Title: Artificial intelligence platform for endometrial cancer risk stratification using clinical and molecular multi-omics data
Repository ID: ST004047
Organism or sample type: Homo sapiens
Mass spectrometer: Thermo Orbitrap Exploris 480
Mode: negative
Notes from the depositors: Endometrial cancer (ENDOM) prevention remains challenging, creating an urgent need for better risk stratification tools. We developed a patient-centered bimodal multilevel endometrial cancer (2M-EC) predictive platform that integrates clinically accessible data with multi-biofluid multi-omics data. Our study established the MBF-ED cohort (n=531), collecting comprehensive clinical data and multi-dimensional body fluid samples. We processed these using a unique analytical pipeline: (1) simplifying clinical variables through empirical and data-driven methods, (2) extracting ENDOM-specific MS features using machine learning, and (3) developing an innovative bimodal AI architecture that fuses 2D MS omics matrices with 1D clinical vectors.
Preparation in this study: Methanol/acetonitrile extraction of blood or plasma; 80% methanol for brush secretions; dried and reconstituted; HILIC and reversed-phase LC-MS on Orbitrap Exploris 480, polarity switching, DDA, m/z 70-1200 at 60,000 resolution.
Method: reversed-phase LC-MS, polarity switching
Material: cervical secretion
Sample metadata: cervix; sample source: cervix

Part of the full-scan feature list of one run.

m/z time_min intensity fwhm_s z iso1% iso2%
213.023 6.23 4.7e5 4 - - -
471.115 6.23 4.3e5 4 - - -
409.256 6.23 3.2e5 5 - - -
248.133 6.23 2.8e5 3 - - -
417.182 6.25 7.0e5 5 1 36 -
777.049 6.25 5.0e5 3 - - -
1165.576 6.25 3.2e5 5 2 180 -
246.981 6.25 2.8e5 5 - - -
777.383 6.26 2.9e5 5 3 90 -
89.024 6.27 2.8e6 8 - - -
330.265 6.27 3.0e5 7 - - -
314.161 6.27 2.6e5 3 - - -
215.129 6.28 2.2e6 4 1 15 -
237.111 6.28 4.5e5 4 - - -
266.018 6.28 4.1e5 10 - - -
299.026 6.30 1.1e6 3 1 24 16
171.139 6.32 1.9e6 4 1 10 -
443.171 6.32 1.9e6 6 1 24 5
418.256 6.32 8.4e5 6 - - -
163.076 6.32 6.8e5 5 - - -
484.733 6.32 5.3e5 7 2 62 -
262.620 6.32 2.9e5 7 - - -
115.076 6.33 2.7e6 9 - - -
310.239 6.33 1.8e6 7 1 20 -
264.991 6.33 2.9e5 7 - - -
83.025 6.34 2.5e6 57 - - -
615.306 6.34 1.2e6 5 1 35 -
183.103 6.34 1.1e6 5 - - -
143.050 6.34 5.9e5 4 - - -
216.124 6.34 3.7e5 9 - - -
139.113 6.34 3.3e5 3 - - -
259.010 6.34 3.3e5 7 - - -
221.082 6.35 1.8e6 4 1 10 -
225.149 6.35 1.7e6 4 1 15 -
74.025 6.35 9.9e5 21 - - -
369.228 6.35 8.5e5 5 1 29 -
234.038 6.35 7.4e5 3 - - -
775.679 6.35 4.3e5 3 - - -
217.048 6.35 3.8e5 4 - - -
105.071 6.35 3.8e5 3 - - -
619.325 6.35 3.7e5 14 - - -
300.135 6.35 3.7e5 3 - - -
169.087 6.35 3.3e5 5 - - -
497.148 6.35 2.9e5 9 - - -
395.070 6.35 2.8e5 4 - - -
241.144 6.35 2.8e5 6 - - -
207.019 6.35 2.6e5 4 - - -
313.067 6.35 2.6e5 4 - - -
324.179 6.36 1.8e6 4 1 20 -
639.304 6.36 1.0e6 13 1 36 -
327.154 6.36 6.1e5 4 - - -
224.166 6.36 4.4e5 4 - - -
346.161 6.36 3.6e5 4 - - -
181.160 6.36 3.0e5 3 - - -
310.163 6.36 2.9e5 3 - - -
195.103 6.36 2.6e5 4 - - -
226.181 6.37 1.5e6 4 1 17 -
472.285 6.37 1.3e6 11 1 27 -
429.119 6.37 1.3e6 4 1 19 -
316.188 6.37 1.3e6 4 1 20 -
286.202 6.37 1.1e6 3 1 25 -
289.169 6.37 8.5e5 3 1 25 28
313.213 6.37 6.9e5 4 - - -
386.211 6.37 5.2e5 6 - - -
431.229 6.37 3.6e5 7 1 35 -
201.149 6.37 3.5e5 5 - - -
269.139 6.37 3.0e5 4 - - -
299.197 6.37 2.9e5 3 - - -
272.186 6.37 2.6e5 3 - - -
101.934 6.38 1.0e6 71 - - -
132.923 6.38 8.8e5 21 - - -
73.029 6.38 6.9e5 121 - - -
249.113 6.38 4.4e5 6 - - -
166.051 6.38 4.2e5 5 - - -
83.025 6.39 2.5e6 5 - - -
263.107 6.39 8.9e5 4 - - -
491.741 6.39 6.4e5 4 2 46 -
417.182 6.40 5.5e5 3 1 28 -
501.261 6.40 3.0e5 3 - - -
346.260 6.41 2.4e6 5 1 19 -
227.129 6.41 9.4e5 5 1 16 -
183.139 6.41 4.6e5 5 - - -
409.256 6.41 4.6e5 5 1 32 -
296.187 6.41 3.5e5 5 - - -
559.371 6.41 3.2e5 5 - - -
522.191 6.43 1.1e6 4 1 27 -
227.108 6.43 8.8e5 4 1 21 -
173.118 6.43 4.4e5 5 - - -
544.173 6.43 2.7e5 4 - - -
179.071 6.43 2.7e5 5 - - -
353.160 6.44 4.3e5 4 1 19 -
406.281 6.44 4.1e5 5 1 36 -
132.923 6.45 7.5e5 3 - - -
213.150 6.46 7.1e5 5 - - -
437.055 6.46 3.7e5 4 - - -
192.043 6.47 2.0e6 5 2 22 -
369.174 6.47 1.3e6 5 1 22 -
200.129 6.47 7.9e5 7 1 10 -
407.075 6.47 7.7e5 4 - - -
341.103 6.47 4.1e5 4 - - -
327.181 6.47 3.9e5 5 - - -
407.240 6.47 3.0e5 13 - - -
615.306 6.48 9.7e5 5 1 23 -
318.099 6.48 4.8e5 4 - - -
342.228 6.48 3.1e5 10 - - -
321.074 6.48 2.9e5 4 - - -
637.288 6.48 2.7e5 5 - - -
497.360 6.48 2.6e5 5 - - -
197.118 6.49 7.5e5 3 - - -
188.111 6.50 7.2e5 5 - - -
199.134 6.52 9.5e5 5 1 14 -
353.233 6.52 8.3e5 3 - - -
132.923 6.52 8.0e5 5 - - -
255.070 6.52 5.0e5 4 - - -
391.236 6.52 3.2e5 5 - - -
355.260 6.52 2.8e5 6 - - -
418.256 6.53 1.1e6 5 - - -
415.281 6.53 2.8e5 5 - - -
314.197 6.53 2.7e5 3 - - -
129.092 6.54 1.5e6 4 1 8 -
503.135 6.54 5.4e5 4 1 28 -
411.237 6.54 5.2e5 4 1 20 -
219.066 6.55 1.9e6 4 1 14 -
219.114 6.55 6.8e5 4 - - -
246.075 6.55 3.6e5 7 - - -
211.134 6.56 1.5e6 8 1 14 -
324.218 6.57 1.1e6 5 1 16 -
384.239 6.57 4.8e5 5 - - -
409.217 6.57 3.9e5 4 - - -
487.197 6.57 3.8e5 7 1 37 -
473.288 6.57 3.1e5 5 - - -
187.134 6.57 2.6e5 3 - - -
263.628 6.58 5.7e5 6 - - -
369.228 6.58 4.2e5 4 - - -
251.128 6.58 4.1e5 7 - - -
371.219 6.58 3.1e5 4 - - -
226.181 6.58 2.7e5 3 - - -
274.192 6.59 1.9e6 3 1 20 -
368.244 6.59 1.7e6 4 1 26 -
306.076 6.59 1.1e6 26 1 14 -
524.243 6.59 5.7e5 3 1 36 -
301.203 6.59 4.1e5 3 - - -
343.077 6.60 2.4e6 4 1 17 -
217.085 6.60 2.1e6 3 1 11 -
425.081 6.60 7.2e5 3 - - -
346.053 6.60 6.5e5 5 - - -
559.371 6.60 6.3e5 5 1 37 -
296.104 6.60 5.7e5 3 - - -
530.310 6.60 5.1e5 3 1 33 -
329.062 6.60 5.1e5 4 - - -
319.033 6.60 4.4e5 3 - - -
465.249 6.60 4.1e5 5 1 29 -
545.138 6.60 3.5e5 3 - - -
411.064 6.60 2.8e5 3 - - -
177.092 6.60 2.7e5 6 - - -
507.084 6.60 2.7e5 3 - - -
176.144 6.62 1.0e6 3 - - -
306.207 6.62 8.7e5 9 - - -
298.166 6.62 8.5e5 3 - - -
453.168 6.62 7.9e5 5 - - -
324.070 6.62 6.2e5 4 - - -
151.113 6.62 5.9e5 3 - - -
166.051 6.62 3.2e5 3 - - -
238.145 6.62 2.7e5 3 - - -
229.144 6.63 2.2e6 4 - - -
437.164 6.63 4.6e5 4 - - -
311.186 6.63 3.9e5 5 - - -
464.183 6.63 3.9e5 3 - - -
141.092 6.64 2.3e6 4 1 9 -
338.122 6.64 3.7e5 3 - - -
223.095 6.64 3.2e5 4 - - -
179.071 6.64 2.6e5 6 - - -
253.144 6.65 2.6e6 4 1 17 -
223.134 6.65 1.8e6 4 1 17 -
186.113 6.65 1.1e6 23 - - -
335.148 6.65 5.7e5 3 - - -
161.061 6.65 4.4e5 3 - - -
279.918 6.65 3.4e5 4 - - -
197.155 6.65 3.2e5 10 - - -
221.118 6.66 1.7e6 3 1 16 -
511.291 6.66 6.6e5 4 - - -
365.227 6.66 5.6e5 8 1 26 -
229.054 6.66 2.7e5 3 - - -
390.286 6.67 2.1e6 5 - - -
457.150 6.67 2.1e6 5 1 29 -
211.095 6.67 1.4e6 4 - - -
346.260 6.67 7.7e5 8 - - -
282.088 6.67 6.3e5 3 - - -
384.239 6.67 6.3e5 5 - - -
393.261 6.67 4.3e5 5 - - -
211.036 6.67 2.9e5 5 - - -
171.103 6.68 1.4e6 6 1 10 -
256.192 6.68 6.9e5 4 - - -
613.359 6.68 6.6e5 4 1 32 -
280.061 6.68 3.9e5 3 - - -
307.155 6.68 2.9e5 3 - - -
257.093 6.69 1.5e6 4 1 18 -
484.327 6.69 8.9e5 7 1 30 -
631.241 6.69 8.5e5 5 1 36 -
295.109 6.69 3.0e5 3 - - -
